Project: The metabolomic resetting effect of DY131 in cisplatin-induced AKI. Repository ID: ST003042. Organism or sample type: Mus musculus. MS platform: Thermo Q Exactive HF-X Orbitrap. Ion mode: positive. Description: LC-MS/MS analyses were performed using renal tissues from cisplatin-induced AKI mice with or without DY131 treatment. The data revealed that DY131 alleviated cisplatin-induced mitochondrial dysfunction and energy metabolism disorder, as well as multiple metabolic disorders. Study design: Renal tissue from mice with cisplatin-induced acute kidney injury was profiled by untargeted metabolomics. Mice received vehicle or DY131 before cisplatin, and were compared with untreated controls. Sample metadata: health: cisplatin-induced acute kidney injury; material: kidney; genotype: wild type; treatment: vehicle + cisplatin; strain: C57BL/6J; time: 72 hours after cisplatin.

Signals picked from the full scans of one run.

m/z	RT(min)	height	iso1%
360.3	2.53	4.8e4	-
164.1	2.53	3.0e4	-
74.1	2.54	1.6e5	-
100.1	2.54	1.4e5	-
288.3	2.54	1.4e5	-
113.1	2.54	1.4e5	-
144.1	2.54	8.6e4	-
182.0	2.54	7.6e4	-
96.0	2.54	7.1e4	-
678.5	2.54	4.4e4	-
137.0	2.56	3.9e5	-
138.1	2.56	2.4e5	-
285.1	2.56	2.2e5	-
186.1	2.56	2.1e5	-
866.6	2.56	2.0e5	-
337.3	2.56	1.3e5	-
160.1	2.56	1.2e5	-
178.1	2.56	1.0e5	-
258.1	2.56	7.9e4	-
106.0	2.56	6.8e4	-
159.1	2.56	5.8e4	-
313.3	2.56	5.3e4	-
146.1	2.56	4.6e4	-
243.1	2.56	3.3e4	-
165.1	2.57	2.4e5	-
253.1	2.57	1.1e5	-
247.1	2.57	9.5e4	-
141.1	2.57	6.8e4	-
191.1	2.59	3.6e5	-
129.1	2.59	2.5e5	-
326.1	2.59	7.7e4	-
117.1	2.59	4.8e4	-
368.4	2.60	2.8e5	-
290.1	2.60	1.1e5	-
200.0	2.60	9.6e4	-
283.1	2.62	3.1e5	-
95.1	2.62	2.7e5	-
867.6	2.62	1.2e5	-
193.1	2.62	8.0e4	-
157.1	2.62	6.5e4	-
